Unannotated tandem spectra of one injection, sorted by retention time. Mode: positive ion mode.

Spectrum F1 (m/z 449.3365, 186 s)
strong (>30%): 59.0630 449.3377
weak (<5%): 431.3603 431.3896

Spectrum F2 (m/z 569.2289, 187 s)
strong (>30%): 569.2313
medium (5-30%): 516.4537 534.4628 552.4694
weak (<5%): 59.0645 184.0712 269.1685 279.2141 279.2354 319.2226 509.1862 551.4707 552.4805 552.4998

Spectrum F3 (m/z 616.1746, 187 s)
strong (>30%): 616.1771
medium (5-30%): 557.1469 557.1710
weak (<5%): 86.0690 97.0976 263.2263 281.2437 282.2541 299.2587 317.2789 581.4846 581.5068 599.5200 599.5291

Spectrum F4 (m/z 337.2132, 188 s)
strong (>30%): 59.0621 337.2090
weak (<5%): 201.0344 279.0932

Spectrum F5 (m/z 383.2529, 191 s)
strong (>30%): 323.2248 383.2507
medium (5-30%): 301.1403
weak (<5%): 323.1705 324.2328 341.2403 366.3468

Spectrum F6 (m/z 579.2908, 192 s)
strong (>30%): 301.1412
medium (5-30%): 561.4852 579.2927
weak (<5%): 59.0634 293.2502 525.4821 543.4697 560.4808 562.4911

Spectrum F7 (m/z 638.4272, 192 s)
strong (>30%): 638.4227
medium (5-30%): 59.0629
weak (<5%): 526.1747 527.0056 543.0420 567.4643 578.3693 581.2363 582.2402 603.0701 621.3046 621.3408

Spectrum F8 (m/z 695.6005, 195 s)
strong (>30%): 351.3071
medium (5-30%): 580.5342 635.4545 695.5969
weak (<5%): 59.0641 350.3087 355.2188 580.5755 635.3667 635.4844

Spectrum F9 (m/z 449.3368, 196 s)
strong (>30%): 59.0627 367.2796 389.2623
weak (<5%): 79.0547 104.9939 293.2345 307.2320 307.2592 367.3132 386.3503 393.0902 414.3075 414.3333 432.3575

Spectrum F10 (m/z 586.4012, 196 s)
strong (>30%): 569.3853
medium (5-30%): 119.0867 273.2521 289.2521 302.3035 551.4257 551.5007 569.4778
weak (<5%): 135.0777 147.1168 297.2431 439.3340 527.3183 551.4554

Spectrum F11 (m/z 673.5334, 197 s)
strong (>30%): 329.2432 673.5274
medium (5-30%): 367.2845
weak (<5%): 315.2194 389.2543 389.2735 399.2389 400.2591 483.3587 484.3762 560.0460 613.5165 637.5017 638.4749

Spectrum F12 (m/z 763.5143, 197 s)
strong (>30%): 184.0735 309.2108 401.2518 419.2202 635.4990 703.4335 727.5417
medium (5-30%): 383.2521 479.2482 616.1842 653.4855 653.5270 703.4850 727.5726

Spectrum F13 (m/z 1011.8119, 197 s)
strong (>30%): 667.5182 1011.8148
medium (5-30%): 727.5453
weak (<5%): 309.2048 309.2236 323.2322 383.2521 613.4242 653.4927 685.5312 727.5214 951.5800 951.6780 951.7585

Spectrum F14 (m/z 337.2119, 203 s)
strong (>30%): 59.0626 337.2136
weak (<5%): 201.0418 277.1816 279.0891

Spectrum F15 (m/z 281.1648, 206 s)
strong (>30%): 149.0226 150.0266 151.0273 281.1664
medium (5-30%): 121.0292 122.0318 206.0882 207.0923
weak (<5%): 57.0709 123.0287 123.0410 161.0009 198.0420 205.0834

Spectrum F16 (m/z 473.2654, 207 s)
strong (>30%): 473.2634
medium (5-30%): 59.0626 413.2567
weak (<5%): 123.1169 414.2630 437.3596 441.3303 455.4056

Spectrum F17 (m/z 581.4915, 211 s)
strong (>30%): 59.0631 301.1407 302.1419 303.1379 303.1520 527.4759 545.4910 545.5243 546.4987 563.5056
medium (5-30%): 525.3764 540.3003 545.4732 546.4114

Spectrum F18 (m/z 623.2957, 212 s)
strong (>30%): 623.2979
medium (5-30%): 59.0623
weak (<5%): 101.1096 165.0983 233.0760 528.2250 544.9986 563.2330 563.3334 563.3435 587.5297 588.4914 588.5164

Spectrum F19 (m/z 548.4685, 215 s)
strong (>30%): 531.2700 531.4372
medium (5-30%): 119.0852 133.0629 251.1993 263.1283 279.2290 397.1967 513.4214
weak (<5%): 137.1300 307.1192 383.3300 411.1820 495.4201

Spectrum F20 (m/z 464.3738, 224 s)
strong (>30%): 74.0983 423.3263 447.2874 464.3670
medium (5-30%): 165.0919 181.0246 341.0194 429.0942 447.1161
weak (<5%): 171.1368 429.3749 446.3719 446.3966 446.4261

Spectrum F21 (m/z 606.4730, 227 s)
strong (>30%): 606.4710
medium (5-30%): 59.0552 173.1496 231.1960 399.3072 571.4138
weak (<5%): 175.1341 291.2228 365.3184 597.9402

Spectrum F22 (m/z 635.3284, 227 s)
strong (>30%): 635.3260
medium (5-30%): 335.1714 467.1350 523.1919 579.2603
weak (<5%): 59.0621 219.1786 271.2061 279.1287 361.0900 417.1586 467.1513 579.2949 617.4376

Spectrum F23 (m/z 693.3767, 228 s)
strong (>30%): 693.3762
medium (5-30%): 414.2689 415.2754
weak (<5%): 59.0627 301.1451 302.1488 303.1489 413.2683 633.1615 633.4252 633.4497 675.3853 676.3448 691.1848

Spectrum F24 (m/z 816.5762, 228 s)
strong (>30%): 816.5737
medium (5-30%): 184.0723 798.5643
weak (<5%): 813.9626

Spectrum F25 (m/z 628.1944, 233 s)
strong (>30%): 355.0696 371.1006 445.1190 628.1937
medium (5-30%): 207.0308 223.0621 266.9987 281.0491 297.0809 341.0157 429.0873 593.1577 611.1690
weak (<5%): 241.0736

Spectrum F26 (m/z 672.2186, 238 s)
strong (>30%): 394.2997 672.2142
medium (5-30%): 59.0616 227.1270 301.1459 393.2971 399.2350 547.0192 547.0374 559.0663 577.0804 637.1655 637.4728 637.5038

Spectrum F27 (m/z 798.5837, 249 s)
strong (>30%): 391.2845 780.5523
medium (5-30%): 149.0220 167.0338 184.0733 279.1583
weak (<5%): 113.1326 261.1501 408.3109

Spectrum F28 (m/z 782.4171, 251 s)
strong (>30%): 782.4105
medium (5-30%): 184.0730 764.5237
weak (<5%): 392.2938 392.3177 413.2621 599.4626 623.5176 722.4370 723.4560 723.5056 764.5701 779.8576 779.9224

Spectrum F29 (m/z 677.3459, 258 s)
strong (>30%): 617.1816 677.3474
medium (5-30%): 59.0623 617.4387
weak (<5%): 398.2896 399.3053 543.3737 558.1696 579.5263 616.1708 617.3053 619.1766 619.4044 639.4395

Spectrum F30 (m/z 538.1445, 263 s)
strong (>30%): 207.0314 223.0627 281.0517 521.1147
medium (5-30%): 225.0397 297.0836 299.0594 503.1083
weak (<5%): 209.0129 265.0123 326.9661 397.3607 415.0294 505.0936

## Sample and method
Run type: standard
Material: pooled human plasma standard
Method: QTOF positive mode
Data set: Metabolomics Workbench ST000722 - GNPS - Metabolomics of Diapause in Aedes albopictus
